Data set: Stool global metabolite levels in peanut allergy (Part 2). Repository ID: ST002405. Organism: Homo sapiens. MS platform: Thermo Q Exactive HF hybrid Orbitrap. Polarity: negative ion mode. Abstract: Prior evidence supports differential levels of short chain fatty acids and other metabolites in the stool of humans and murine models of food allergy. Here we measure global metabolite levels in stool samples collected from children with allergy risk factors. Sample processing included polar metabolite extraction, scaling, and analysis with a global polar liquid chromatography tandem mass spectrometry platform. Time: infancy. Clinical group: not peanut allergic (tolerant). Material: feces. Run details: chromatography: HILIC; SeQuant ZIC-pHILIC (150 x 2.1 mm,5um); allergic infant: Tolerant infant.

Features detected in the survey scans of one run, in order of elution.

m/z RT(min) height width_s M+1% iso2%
228.9938 26.34 3.2e4 19 - -
367.8815 26.36 1.9e5 42 - -
101.0032 26.36 1.7e5 9 - -
222.9144 26.36 1.7e5 37 - -
378.8856 26.36 1.1e5 29 - -
122.9424 26.36 6.2e4 11 - -
665.7789 26.36 6.1e4 32 - -
188.9866 26.36 5.5e4 9 - -
188.8927 26.36 5.0e4 19 - -
401.3691 26.36 4.3e4 6 71 -
105.9349 26.36 4.3e4 32 - -
96.9763 26.36 4.2e4 12 - -
135.0442 26.36 3.3e4 15 - -
334.9218 26.36 3.1e4 15 - -
367.8941 26.36 2.8e4 20 - -
124.0007 26.38 1.5e5 15 - -
116.0707 26.38 8.9e4 19 - -
145.0063 26.38 8.3e4 19 - -
88.0393 26.38 7.8e4 92 - -
144.9435 26.38 7.7e4 11 - -
166.9182 26.38 7.3e4 18 - -
685.7739 26.38 6.6e4 25 - -
87.0076 26.38 5.4e4 23 - -
93.0178 26.38 4.2e4 9 - -
98.0237 26.38 3.6e4 20 - -
91.0056 26.38 3.4e4 13 - -
453.8501 26.38 3.3e4 14 - -
654.7857 26.38 2.9e4 16 - -
101.0028 26.42 1.8e5 16 - -
143.0707 26.42 5.4e4 48 - -
128.0345 26.42 4.8e4 14 - -
738.7570 26.42 4.7e4 12 - -
129.0912 26.42 3.7e4 24 - -
431.8675 26.42 3.0e4 20 - -
123.9701 26.42 2.8e4 10 - -
128.9798 26.42 2.8e4 13 - -
117.0184 26.44 8.7e4 18 - -
89.0383 26.44 7.9e4 21 - -
102.9889 26.44 4.6e4 10 - -
791.7392 26.44 3.0e4 10 - -
100.9661 26.46 1.8e5 14 - -
96.9763 26.46 4.3e4 10 - -
115.0391 26.50 4.2e4 15 - -
389.8696 26.50 3.2e4 43 - -
115.0755 26.52 1.3e5 77 - -
101.9879 26.52 5.7e4 5 - -
409.8666 26.52 3.6e4 9 - -
134.9603 26.55 6.2e4 8 - -
356.8843 26.55 4.1e4 35 28 -
503.8236 26.55 3.1e4 25 - -
105.9350 26.57 4.0e4 27 - -
450.8412 26.57 3.7e4 31 - -
91.0388 26.59 8.2e4 6 - -
417.8552 26.61 4.8e4 30 - -
96.9763 26.63 3.5e4 12 - -
556.8053 26.63 2.8e4 17 - -
89.0383 26.65 7.5e4 12 - -
101.0233 26.65 4.1e4 13 - -
98.0237 26.65 3.4e4 43 - -
101.0033 26.69 5.2e4 13 - -
89.0083 26.72 7.6e4 18 - -
115.0391 26.72 4.3e4 8 - -
94.9626 26.72 3.7e4 10 - -
91.0051 26.72 3.6e4 10 - -
145.9700 26.72 2.8e4 35 - -
344.8767 26.74 7.7e4 34 5 -
303.9023 26.74 4.5e4 36 - -
336.8883 26.74 4.1e4 39 20 -
96.9763 26.74 3.7e4 19 - -
100.9663 26.85 5.0e4 19 - -
101.0234 26.85 4.0e4 19 - -
128.0343 26.85 2.9e4 18 - -
91.0388 26.89 9.1e4 20 - -
283.9062 26.89 3.2e4 31 - -
103.0391 26.89 2.9e4 31 - -
89.0385 26.92 6.9e4 8 - -
94.9962 26.92 3.2e4 17 - -
117.0184 26.96 6.9e4 37 - -
288.8864 26.96 4.7e4 28 - -
92.0205 26.98 7.1e4 82 - -
89.0387 27.00 6.6e4 5 - -
120.9715 27.00 3.8e4 47 - -
101.0032 27.00 3.4e4 5 - -
105.9350 27.00 3.4e4 17 - -
101.0597 27.02 9.1e4 22 - -
394.8503 27.02 4.7e4 37 - -
94.9631 27.02 3.8e4 36 - -
96.9764 27.05 3.8e4 9 - -
101.9800 27.05 3.4e4 24 - -
93.0002 27.07 9.6e4 97 - -
89.0382 27.07 6.5e4 7 - -
166.0537 27.11 8.8e4 49 - -
89.0083 27.13 6.9e4 21 - -
180.9577 27.16 3.9e4 11 - -
105.9349 27.16 2.8e4 12 - -
91.0388 27.18 1.0e5 62 - -
134.9604 27.20 8.9e4 57 - -
89.0388 27.20 6.1e4 5 - -
101.0234 27.20 4.0e4 15 - -
74.9927 27.22 1.7e5 57 - -
117.0184 27.27 6.4e4 26 - -
94.9626 27.29 3.6e4 21 - -
100.9658 27.29 3.3e4 20 - -
101.0597 27.31 9.0e4 28 - -
244.9053 27.31 5.5e4 16 - -
310.8775 27.31 4.6e4 13 - -
105.9350 27.33 4.4e4 18 - -
115.0392 27.33 3.5e4 40 - -
238.8885 27.36 2.9e4 20 - -
326.8511 27.38 3.9e4 11 - -
89.0389 27.40 6.5e4 15 - -
89.0085 27.40 5.7e4 11 - -
101.0233 27.40 4.4e4 21 - -
96.9763 27.40 3.3e4 16 - -
342.8252 27.43 3.9e4 22 - -
304.8693 27.43 3.4e4 22 - -
74.9666 27.45 2.9e4 6 - -
166.0535 27.47 8.0e4 10 4 -
98.0237 27.50 3.9e4 32 - -
128.0345 27.50 3.3e4 22 - -
95.9792 27.52 5.8e4 21 - -
96.9590 27.52 2.9e4 23 - -
116.9810 27.54 1.2e5 8 - -
160.9848 27.54 1.1e5 10 - -
160.9109 27.54 9.9e4 10 - -
116.9350 27.54 9.5e4 7 - -
116.0708 27.54 8.6e4 67 - -
89.0080 27.54 8.0e4 13 - -
89.0382 27.54 7.6e4 12 - -
92.0333 27.54 4.3e4 23 - -
161.0448 27.54 3.6e4 36 - -
94.9960 27.54 3.3e4 31 - -
133.0861 27.54 3.0e4 7 - -
117.0184 27.56 6.5e4 27 - -
91.0367 27.56 3.8e4 32 - -
105.9349 27.56 3.6e4 25 - -
123.9796 27.58 3.0e4 10 - -
119.0007 27.62 1.2e5 13 - -
161.9566 27.62 4.5e4 28 - -
96.9763 27.62 4.3e4 11 - -
94.9628 27.62 3.6e4 12 - -
74.9667 27.64 8.2e4 28 - -
92.0205 27.64 7.2e4 21 - -
140.0044 27.64 6.0e4 12 - -
120.9715 27.64 3.9e4 39 - -
98.9658 27.64 3.5e4 32 - -
166.0536 27.66 7.7e4 32 - -
198.9551 27.66 5.3e4 12 - -
145.0501 27.66 2.8e4 20 - -
116.9808 27.68 1.8e5 5 - -
338.8152 27.68 1.7e5 19 - -
160.9847 27.68 1.6e5 5 - -
89.0384 27.68 8.1e4 10 - -
117.9619 27.68 7.6e4 16 - -
218.9135 27.68 5.4e4 19 - -
240.8571 27.68 4.8e4 19 - -
118.9622 27.68 4.2e4 27 - -
96.0013 27.68 4.1e4 15 - -
165.0399 27.68 3.7e4 5 - -
216.9067 27.68 3.5e4 14 - -
238.8652 27.68 3.2e4 15 - -
179.9289 27.68 3.1e4 17 - -
236.9257 27.68 3.0e4 9 - -
114.0551 27.68 3.0e4 19 - -
159.0656 27.68 2.9e4 9 - -
232.9048 27.68 2.8e4 13 - -
116.9355 27.70 1.9e5 15 - -
254.8715 27.70 1.3e5 21 - -
100.9637 27.70 8.6e4 11 - -
382.8437 27.70 7.6e4 22 - -
400.8155 27.70 6.8e4 18 - -
101.0234 27.70 5.1e4 16 - -
91.0368 27.70 4.8e4 39 - -
128.0345 27.70 4.2e4 19 - -
194.9486 27.70 4.1e4 27 - -
91.0052 27.70 3.9e4 30 - -
123.9797 27.70 3.6e4 20 - -
422.7977 27.70 3.3e4 24 - -
171.1019 27.70 3.3e4 6 - -
276.8534 27.72 1.8e5 24 - -
177.9308 27.72 1.8e5 21 - -
360.8618 27.72 1.7e5 19 5 23
89.0081 27.72 8.4e4 16 - -
88.0393 27.72 7.7e4 12 - -
161.9440 27.72 7.5e4 35 - -
184.9287 27.72 5.9e4 39 - -
143.0706 27.72 5.7e4 54 - -
93.0178 27.72 4.7e4 28 - -
376.7714 27.72 4.2e4 17 - -
278.8515 27.72 4.2e4 22 - -
474.7295 27.72 3.9e4 21 - -
131.0706 27.72 3.1e4 32 - -
72.9799 27.72 2.9e4 19 - -
194.9073 27.72 2.8e4 15 - -
119.0007 27.74 1.6e5 16 - -
300.8594 27.74 1.4e5 21 - -
222.8848 27.74 1.4e5 28 - -
97.9827 27.74 1.1e5 26 - -
420.7996 27.74 1.1e5 23 - -
374.7731 27.74 1.0e5 21 - -
